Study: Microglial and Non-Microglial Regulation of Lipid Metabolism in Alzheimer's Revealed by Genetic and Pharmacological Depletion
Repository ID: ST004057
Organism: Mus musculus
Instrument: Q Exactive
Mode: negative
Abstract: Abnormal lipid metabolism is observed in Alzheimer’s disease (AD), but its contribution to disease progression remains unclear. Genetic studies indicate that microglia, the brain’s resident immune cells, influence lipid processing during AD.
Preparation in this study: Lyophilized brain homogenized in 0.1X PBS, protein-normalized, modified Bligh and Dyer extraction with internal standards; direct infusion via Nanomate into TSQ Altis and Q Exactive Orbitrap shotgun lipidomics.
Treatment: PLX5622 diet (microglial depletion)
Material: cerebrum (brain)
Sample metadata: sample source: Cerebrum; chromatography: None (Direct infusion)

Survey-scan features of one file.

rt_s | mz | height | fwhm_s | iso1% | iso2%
47 | 557.333 | 1.0e4 | 3 | - | -
47 | 700.483 | 8.4e3 | 3 | - | -
47 | 603.249 | 1.8e4 | 12 | - | -
47 | 710.970 | 1.6e4 | 8 | - | -
47 | 553.255 | 1.5e4 | 8 | - | -
47 | 836.941 | 1.4e4 | 15 | - | -
47 | 797.438 | 1.0e4 | 8 | - | -
47 | 872.534 | 1.0e4 | 4 | - | -
47 | 654.398 | 9.9e3 | 4 | - | -
47 | 695.412 | 9.2e3 | 3 | - | -
48 | 795.514 | 2.0e4 | 9 | - | -
48 | 803.561 | 1.9e4 | 19 | - | -
48 | 746.970 | 1.5e4 | 8 | - | -
48 | 775.933 | 1.3e4 | 5 | - | -
48 | 842.503 | 1.1e4 | 7 | - | -
48 | 599.319 | 8.6e3 | 4 | - | -
48 | 889.558 | 1.8e4 | 8 | - | -
48 | 725.936 | 8.7e3 | 4 | - | -
48 | 696.466 | 8.3e3 | 5 | - | -
48 | 604.361 | 6.7e3 | 4 | - | -
48 | 760.468 | 5.3e3 | 8 | - | -
49 | 812.442 | 1.1e4 | 8 | - | -
49 | 752.398 | 9.0e3 | 8 | - | -
50 | 765.431 | 1.1e4 | 7 | - | -
51 | 729.542 | 1.4e4 | 3 | - | -
51 | 777.561 | 1.3e4 | 14 | - | -
51 | 908.637 | 1.2e4 | 5 | - | -
51 | 640.263 | 1.1e4 | 5 | - | -
51 | 822.576 | 1.1e4 | 11 | - | -
51 | 771.429 | 1.1e4 | 8 | - | -
52 | 796.985 | 2.0e4 | 11 | - | -
52 | 758.969 | 1.7e4 | 4 | - | -
52 | 893.618 | 1.7e4 | 15 | - | -
52 | 867.504 | 1.5e4 | 3 | - | -
52 | 719.466 | 1.5e4 | 11 | - | -
52 | 691.526 | 1.5e4 | 7 | - | -
52 | 958.789 | 1.4e4 | 6 | - | -
52 | 943.801 | 1.4e4 | 3 | - | -
52 | 944.540 | 1.4e4 | 8 | - | -
52 | 893.534 | 1.2e4 | 12 | - | -
52 | 860.523 | 1.2e4 | 3 | - | -
52 | 711.977 | 1.1e4 | 6 | - | -
52 | 666.342 | 1.1e4 | 14 | - | -
52 | 844.560 | 1.1e4 | 6 | - | -
52 | 797.514 | 1.0e4 | 13 | - | -
52 | 954.839 | 9.6e3 | 3 | - | -
52 | 714.498 | 1.9e4 | 6 | - | -
52 | 745.500 | 8.2e3 | 8 | - | -
52 | 559.471 | 8.1e3 | 8 | - | -
53 | 771.978 | 2.0e4 | 13 | - | -
53 | 732.479 | 1.8e4 | 9 | - | -
53 | 842.931 | 1.8e4 | 11 | - | -
53 | 793.499 | 1.6e4 | 6 | - | -
53 | 913.527 | 1.4e4 | 5 | - | -
53 | 675.939 | 1.4e4 | 6 | - | -
53 | 721.461 | 1.3e4 | 7 | - | -
53 | 841.566 | 1.2e4 | 8 | - | -
53 | 902.545 | 1.2e4 | 6 | - | -
53 | 573.328 | 1.2e4 | 8 | - | -
53 | 712.368 | 8.8e3 | 5 | - | -
53 | 968.940 | 1.7e4 | 5 | - | -
53 | 880.511 | 1.6e4 | 5 | - | -
53 | 870.620 | 1.4e4 | 5 | - | -
53 | 889.578 | 1.1e4 | 4 | - | -
53 | 823.530 | 1.1e4 | 10 | - | -
53 | 587.501 | 1.0e4 | 6 | - | -
53 | 790.936 | 1.0e4 | 18 | - | -
53 | 613.300 | 9.6e3 | 4 | - | -
54 | 747.494 | 1.4e4 | 8 | - | -
54 | 714.469 | 1.1e4 | 7 | - | -
54 | 787.394 | 1.7e4 | 7 | - | -
54 | 704.404 | 1.7e4 | 6 | - | -
54 | 784.510 | 1.7e4 | 19 | - | -
54 | 722.337 | 1.7e4 | 3 | - | -
54 | 812.442 | 1.5e4 | 4 | - | -
54 | 703.516 | 1.5e4 | 11 | - | -
54 | 724.448 | 1.4e4 | 8 | - | -
54 | 782.432 | 1.3e4 | 6 | - | -
54 | 680.361 | 1.2e4 | 3 | - | -
54 | 977.784 | 1.2e4 | 8 | - | -
54 | 643.288 | 1.0e4 | 6 | - | -
54 | 961.936 | 1.0e4 | 8 | - | -
54 | 779.576 | 9.7e3 | 5 | - | -
54 | 657.532 | 7.5e3 | 7 | - | -
55 | 600.510 | 1.9e4 | 18 | - | -
55 | 593.285 | 1.8e4 | 7 | - | -
55 | 733.412 | 1.7e4 | 3 | - | -
55 | 754.572 | 1.7e4 | 23 | - | -
55 | 724.430 | 1.3e4 | 18 | - | -
55 | 917.486 | 1.3e4 | 7 | - | -
55 | 826.514 | 1.1e4 | 3 | - | -
55 | 604.252 | 9.0e3 | 4 | - | -
56 | 785.992 | 1.0e4 | 13 | - | -
56 | 571.288 | 9.9e3 | 6 | - | -
57 | 871.946 | 1.0e4 | 7 | - | -
57 | 645.447 | 9.9e3 | 4 | - | -
58 | 593.285 | 1.8e4 | 5 | - | -
58 | 768.954 | 1.5e4 | 8 | - | -
58 | 553.278 | 1.3e4 | 9 | - | -
58 | 587.501 | 1.2e4 | 3 | - | -
58 | 774.998 | 1.2e4 | 5 | - | -
58 | 877.624 | 1.1e4 | 3 | - | -
58 | 892.642 | 1.1e4 | 4 | - | -
58 | 723.514 | 1.0e4 | 4 | - | -
58 | 682.444 | 1.0e4 | 7 | - | -
58 | 872.838 | 1.0e4 | 3 | - | -
58 | 711.365 | 2.0e4 | 4 | - | -
58 | 742.937 | 1.7e4 | 3 | - | -
58 | 743.540 | 1.7e4 | 15 | - | -
58 | 681.355 | 1.4e4 | 6 | - | -
58 | 797.513 | 1.3e4 | 4 | - | -
58 | 865.570 | 1.3e4 | 11 | - | -
58 | 842.502 | 1.3e4 | 6 | - | -
58 | 783.498 | 1.2e4 | 6 | - | -
58 | 557.333 | 1.2e4 | 10 | - | -
58 | 729.560 | 1.1e4 | 4 | - | -
58 | 908.923 | 8.6e3 | 5 | - | -
59 | 781.531 | 1.8e4 | 4 | - | -
59 | 893.534 | 1.8e4 | 4 | - | -
59 | 834.561 | 1.7e4 | 8 | - | -
59 | 796.483 | 1.7e4 | 15 | - | -
59 | 860.542 | 1.7e4 | 6 | - | -
59 | 769.532 | 1.6e4 | 5 | - | -
59 | 870.619 | 1.4e4 | 4 | - | -
59 | 799.537 | 1.4e4 | 4 | - | -
59 | 973.548 | 1.4e4 | 14 | - | -
59 | 771.429 | 1.3e4 | 5 | - | -
59 | 802.514 | 1.3e4 | 3 | - | -
59 | 591.182 | 1.3e4 | 5 | - | -
59 | 625.942 | 1.2e4 | 9 | - | -
59 | 575.316 | 1.1e4 | 7 | - | -
59 | 937.938 | 9.0e3 | 5 | - | -
59 | 696.335 | 8.9e3 | 7 | - | -
59 | 880.607 | 8.7e3 | 4 | - | -
59 | 565.437 | 8.7e3 | 4 | - | -
59 | 758.468 | 8.5e3 | 4 | - | -
59 | 695.411 | 7.9e3 | 5 | - | -
59 | 844.560 | 1.3e4 | 2 | - | -
60 | 860.523 | 1.1e4 | 6 | - | -
60 | 795.570 | 6.2e3 | 4 | - | -
62 | 859.471 | 1.6e4 | 4 | - | -
62 | 771.977 | 1.2e4 | 6 | - | -
62 | 605.317 | 1.0e4 | 4 | - | -
62 | 657.532 | 7.6e3 | 4 | - | -
64 | 721.460 | 1.2e4 | 14 | - | -
64 | 785.991 | 1.2e4 | 3 | - | -
64 | 820.947 | 8.2e3 | 7 | - | -
64 | 603.249 | 2.1e4 | 3 | - | -
64 | 874.605 | 2.0e4 | 2 | - | -
64 | 661.544 | 2.0e4 | 3 | - | -
64 | 736.438 | 1.9e4 | 6 | - | -
64 | 826.514 | 1.8e4 | 6 | - | -
64 | 693.873 | 1.7e4 | 6 | - | -
64 | 747.494 | 1.7e4 | 7 | - | -
64 | 657.484 | 1.7e4 | 4 | - | -
64 | 754.572 | 1.7e4 | 4 | - | -
64 | 822.576 | 1.7e4 | 4 | - | -
64 | 644.957 | 1.7e4 | 6 | - | -
64 | 856.505 | 1.7e4 | 10 | - | -
64 | 683.499 | 1.6e4 | 7 | - | -
64 | 943.801 | 1.5e4 | 9 | - | -
64 | 781.531 | 1.4e4 | 4 | - | -
64 | 861.942 | 1.4e4 | 16 | - | -
64 | 779.576 | 1.4e4 | 6 | - | -
64 | 733.413 | 1.3e4 | 8 | - | -
64 | 902.636 | 1.3e4 | 4 | - | -
64 | 679.466 | 1.2e4 | 3 | - | -
64 | 573.328 | 1.2e4 | 5 | - | -
64 | 617.330 | 1.2e4 | 14 | - | -
64 | 730.545 | 1.1e4 | 6 | - | -
65 | 689.392 | 1.9e4 | 18 | - | -
65 | 759.938 | 1.8e4 | 5 | - | -
65 | 880.506 | 1.7e4 | 12 | - | -
65 | 913.578 | 1.6e4 | 6 | - | -
65 | 703.192 | 1.5e4 | 5 | - | -
65 | 777.508 | 1.5e4 | 3 | - | -
65 | 571.348 | 1.5e4 | 7 | - | -
65 | 860.524 | 1.4e4 | 5 | - | -
65 | 584.415 | 1.4e4 | 10 | - | -
65 | 634.323 | 1.3e4 | 5 | - | -
65 | 571.289 | 1.3e4 | 5 | - | -
65 | 802.956 | 1.2e4 | 6 | - | -
65 | 580.279 | 7.4e3 | 5 | - | -
66 | 732.434 | 1.2e4 | 6 | - | -
66 | 553.278 | 1.3e4 | 13 | - | -
66 | 966.849 | 1.3e4 | 16 | - | -
66 | 655.549 | 1.2e4 | 3 | - | -
66 | 790.936 | 1.1e4 | 7 | - | -
66 | 856.928 | 9.7e3 | 10 | - | -
67 | 752.006 | 1.9e4 | 16 | - | -
67 | 738.958 | 1.7e4 | 3 | - | -
67 | 781.516 | 1.6e4 | 9 | - | -
67 | 971.940 | 1.5e4 | 4 | - | -
67 | 613.300 | 1.3e4 | 6 | - | -
67 | 954.839 | 1.2e4 | 4 | - | -
67 | 657.532 | 1.1e4 | 3 | - | -
67 | 902.950 | 9.4e3 | 5 | - | -
67 | 624.951 | 2.0e4 | 10 | - | -
67 | 722.467 | 1.9e4 | 13 | - | -
67 | 722.337 | 1.6e4 | 12 | - | -
67 | 675.485 | 1.5e4 | 9 | - | -
67 | 600.255 | 1.2e4 | 13 | - | -
67 | 617.369 | 1.2e4 | 6 | - | -
67 | 783.498 | 1.0e4 | 5 | - | -
67 | 599.319 | 9.1e3 | 6 | - | -
69 | 894.940 | 1.4e4 | 3 | - | -
69 | 740.510 | 1.3e4 | 8 | - | -
69 | 841.568 | 1.0e4 | 11 | - | -
69 | 872.838 | 9.0e3 | 2 | - | -
69 | 701.528 | 1.2e4 | 8 | - | -
69 | 880.607 | 9.5e3 | 3 | - | -
70 | 558.312 | 9.5e3 | 4 | - | -
71 | 581.273 | 2.1e4 | 3 | - | -
71 | 613.300 | 1.3e4 | 7 | - | -
71 | 860.523 | 1.2e4 | 3 | - | -
71 | 723.513 | 1.2e4 | 9 | - | -
71 | 908.638 | 1.1e4 | 13 | - | -
71 | 557.333 | 1.1e4 | 5 | - | -
71 | 886.938 | 1.0e4 | 7 | - | -
72 | 901.542 | 2.2e4 | 4 | 49 | -
72 | 651.404 | 1.9e4 | 4 | - | -
72 | 775.529 | 1.9e4 | 4 | - | -
72 | 917.486 | 1.7e4 | 7 | - | -
72 | 993.925 | 1.4e4 | 4 | - | -
72 | 643.289 | 1.4e4 | 13 | - | -
72 | 875.609 | 1.1e4 | 3 | - | -
72 | 813.581 | 1.1e4 | 4 | - | -
72 | 777.509 | 1.0e4 | 6 | - | -
72 | 618.376 | 1.0e4 | 3 | - | -
72 | 643.552 | 9.7e3 | 5 | - | -
73 | 744.951 | 1.1e4 | 9 | - | -
74 | 860.542 | 1.8e4 | 3 | - | -
74 | 675.939 | 1.6e4 | 7 | - | -
74 | 733.413 | 1.2e4 | 4 | - | -
74 | 721.478 | 1.1e4 | 7 | - | -
75 | 986.931 | 1.6e4 | 24 | - | -
75 | 856.568 | 1.3e4 | 3 | - | -
75 | 958.919 | 1.2e4 | 8 | - | -
75 | 973.548 | 1.4e4 | 8 | - | -
75 | 660.386 | 1.3e4 | 21 | - | -
75 | 584.354 | 1.2e4 | 9 | - | -
75 | 867.505 | 1.1e4 | 6 | - | -
75 | 860.524 | 9.6e3 | 3 | - | -
76 | 651.386 | 1.9e4 | 5 | - | -
76 | 611.283 | 1.2e4 | 21 | - | -
76 | 643.445 | 9.7e3 | 4 | - | -
76 | 686.855 | 8.2e3 | 5 | - | -
77 | 649.406 | 8.2e3 | 4 | - | -
77 | 782.532 | 1.1e4 | 6 | - | -
78 | 600.255 | 1.5e4 | 4 | - | -
78 | 920.940 | 9.8e3 | 5 | - | -
79 | 914.581 | 7.8e3 | 5 | - | -
80 | 796.483 | 2.0e4 | 8 | 117 | -
80 | 776.553 | 1.9e4 | 4 | - | -
80 | 691.525 | 1.9e4 | 7 | - | -
80 | 777.561 | 1.7e4 | 9 | - | -
80 | 796.444 | 1.7e4 | 18 | - | -
80 | 586.494 | 1.6e4 | 17 | - | -
80 | 977.785 | 1.6e4 | 5 | - | -
80 | 724.430 | 1.5e4 | 7 | - | -
80 | 795.571 | 1.4e4 | 8 | - | -
80 | 599.319 | 1.3e4 | 7 | - | -
80 | 585.362 | 8.5e3 | 4 | - | -
80 | 721.461 | 2.2e4 | 4 | - | -
80 | 860.542 | 2.2e4 | 3 | - | -
80 | 861.231 | 2.1e4 | 5 | - | -
80 | 851.524 | 2.1e4 | 11 | - | -
80 | 840.528 | 2.1e4 | 13 | - | -
80 | 768.544 | 2.0e4 | 5 | - | -
80 | 801.403 | 2.0e4 | 3 | - | -
80 | 897.208 | 2.0e4 | 5 | - | -
80 | 666.343 | 1.9e4 | 17 | - | -
80 | 604.324 | 1.9e4 | 14 | - | -
80 | 819.515 | 1.9e4 | 13 | - | -
80 | 573.328 | 1.9e4 | 3 | - | -
80 | 913.527 | 1.8e4 | 3 | - | -
80 | 745.556 | 1.7e4 | 8 | - | -
80 | 729.541 | 1.7e4 | 4 | - | -
80 | 826.514 | 1.7e4 | 7 | - | -
80 | 681.354 | 1.7e4 | 8 | - | -
80 | 690.942 | 1.7e4 | 24 | - | -
80 | 703.192 | 1.7e4 | 5 | - | -
80 | 746.468 | 1.7e4 | 21 | 95 | -
80 | 712.368 | 1.6e4 | 3 | - | -
80 | 738.958 | 1.5e4 | 15 | - | -
80 | 917.852 | 1.5e4 | 13 | - | -
80 | 856.507 | 1.5e4 | 5 | - | -
80 | 565.518 | 1.5e4 | 16 | - | -
80 | 553.255 | 1.5e4 | 10 | - | -
80 | 817.500 | 1.4e4 | 14 | - | -
80 | 730.545 | 1.4e4 | 5 | - | -
80 | 666.441 | 1.3e4 | 15 | - | -
80 | 842.503 | 1.3e4 | 4 | - | -
80 | 870.619 | 1.3e4 | 3 | - | -
81 | 646.360 | 2.1e4 | 3 | - | -
81 | 581.512 | 2.0e4 | 10 | - | -
81 | 781.517 | 1.8e4 | 6 | - | -
81 | 618.329 | 1.8e4 | 7 | - | -
81 | 893.534 | 1.6e4 | 20 | - | -
82 | 557.334 | 1.6e4 | 8 | - | -
82 | 827.941 | 1.2e4 | 6 | - | -
82 | 825.929 | 1.1e4 | 4 | - | -
82 | 889.559 | 1.7e4 | 17 | - | -
82 | 625.942 | 1.6e4 | 4 | - | -
83 | 901.542 | 1.8e4 | 8 | - | -
84 | 882.847 | 2.0e4 | 9 | - | -
84 | 709.941 | 1.9e4 | 6 | - | -
84 | 781.531 | 1.8e4 | 17 | - | -
84 | 973.548 | 1.7e4 | 4 | - | -
84 | 943.800 | 1.6e4 | 5 | - | -
84 | 702.468 | 1.5e4 | 4 | - | -
84 | 584.354 | 1.2e4 | 12 | - | -
84 | 721.518 | 1.0e4 | 5 | - | -
85 | 596.469 | 2.1e4 | 3 | - | -
85 | 724.430 | 1.5e4 | 6 | - | -
85 | 997.824 | 1.2e4 | 4 | - | -
85 | 736.438 | 2.1e4 | 15 | - | -
85 | 621.170 | 2.0e4 | 16 | - | -
85 | 729.561 | 1.9e4 | 8 | - | -
85 | 785.992 | 1.8e4 | 15 | - | -
85 | 958.789 | 1.8e4 | 7 | - | -
85 | 845.607 | 1.7e4 | 16 | - | -
85 | 768.543 | 1.7e4 | 12 | - | -
85 | 564.533 | 1.7e4 | 12 | - | -
85 | 860.523 | 1.6e4 | 6 | - | -
86 | 871.947 | 1.6e4 | 15 | - | -
86 | 853.576 | 2.0e4 | 10 | - | -
86 | 754.572 | 1.9e4 | 5 | - | -
86 | 807.533 | 1.9e4 | 12 | - | -
86 | 772.395 | 1.8e4 | 7 | - | -
86 | 552.271 | 1.7e4 | 6 | - | -
86 | 907.531 | 1.7e4 | 7 | - | -
86 | 777.509 | 1.7e4 | 6 | - | -
86 | 841.565 | 1.6e4 | 5 | - | -
86 | 917.486 | 1.6e4 | 7 | - | -
86 | 722.337 | 1.6e4 | 4 | - | -
86 | 870.619 | 1.4e4 | 7 | - | -
86 | 822.575 | 1.4e4 | 3 | - | -
86 | 872.635 | 1.3e4 | 6 | - | -
86 | 823.529 | 1.3e4 | 7 | - | -
86 | 649.406 | 1.3e4 | 4 | - | -
86 | 666.274 | 1.3e4 | 6 | - | -
86 | 678.471 | 1.2e4 | 7 | - | -
87 | 691.526 | 2.1e4 | 8 | - | -
87 | 590.949 | 2.0e4 | 5 | - | -
87 | 759.534 | 1.8e4 | 20 | - | -
87 | 643.552 | 1.8e4 | 12 | - | -
87 | 769.390 | 1.8e4 | 8 | - | -
87 | 797.514 | 1.2e4 | 7 | - | -
87 | 830.589 | 1.9e4 | 24 | - | -
87 | 802.514 | 1.7e4 | 13 | - | -
88 | 812.442 | 1.3e4 | 4 | - | -
88 | 762.345 | 1.2e4 | 5 | - | -
88 | 758.969 | 1.8e4 | 19 | - | -
88 | 675.484 | 1.8e4 | 5 | - | -
88 | 937.805 | 1.2e4 | 4 | - | -
89 | 771.475 | 2.2e4 | 19 | - | -
89 | 825.929 | 1.8e4 | 2 | - | -
89 | 675.939 | 1.3e4 | 4 | - | -
89 | 704.958 | 1.2e4 | 8 | - | -
89 | 897.208 | 1.1e4 | 4 | - | -
89 | 782.531 | 1.1e4 | 5 | - | -
89 | 844.944 | 1.0e4 | 8 | - | -
89 | 613.300 | 1.0e4 | 5 | - | -
89 | 611.283 | 1.5e4 | 4 | - | -
89 | 888.847 | 1.1e4 | 7 | - | -
90 | 695.411 | 8.8e3 | 3 | - | -
90 | 721.518 | 8.5e3 | 3 | - | -
90 | 776.555 | 2.0e4 | 4 | - | -
92 | 796.986 | 8.8e3 | 2 | - | -
92 | 721.479 | 7.7e3 | 3 | - | -
92 | 796.483 | 1.9e4 | 13 | - | -
92 | 624.951 | 1.6e4 | 13 | - | -
92 | 590.949 | 1.5e4 | 4 | - | -
92 | 683.499 | 1.0e4 | 7 | - | -
92 | 553.255 | 9.8e3 | 4 | - | -
93 | 657.532 | 1.0e4 | 7 | - | -
93 | 775.932 | 1.2e4 | 6 | - | -
94 | 740.510 | 2.1e4 | 8 | - | -
94 | 565.518 | 1.3e4 | 6 | - | -
94 | 774.998 | 1.1e4 | 3 | - | -
94 | 593.127 | 8.2e3 | 7 | - | -
94 | 725.936 | 1.8e4 | 4 | - | -
94 | 760.468 | 1.3e4 | 9 | - | -
94 | 797.438 | 9.8e3 | 6 | - | -
94 | 797.514 | 7.9e3 | 3 | - | -
97 | 860.542 | 2.0e4 | 29 | - | -
97 | 724.448 | 1.8e4 | 5 | - | -
97 | 586.494 | 1.6e4 | 5 | - | -
97 | 826.514 | 1.6e4 | 13 | - | -
97 | 651.133 | 1.4e4 | 24 | - | -
97 | 689.392 | 1.4e4 | 6 | - | -
97 | 703.516 | 1.3e4 | 4 | - | -
97 | 968.845 | 1.3e4 | 5 | - | -
97 | 889.558 | 1.1e4 | 3 | - | -
97 | 834.564 | 2.0e4 | 10 | - | -
97 | 694.008 | 1.9e4 | 4 | - | -
97 | 693.970 | 1.6e4 | 6 | - | -
97 | 775.529 | 1.5e4 | 4 | - | -
97 | 693.990 | 1.4e4 | 6 | - | -
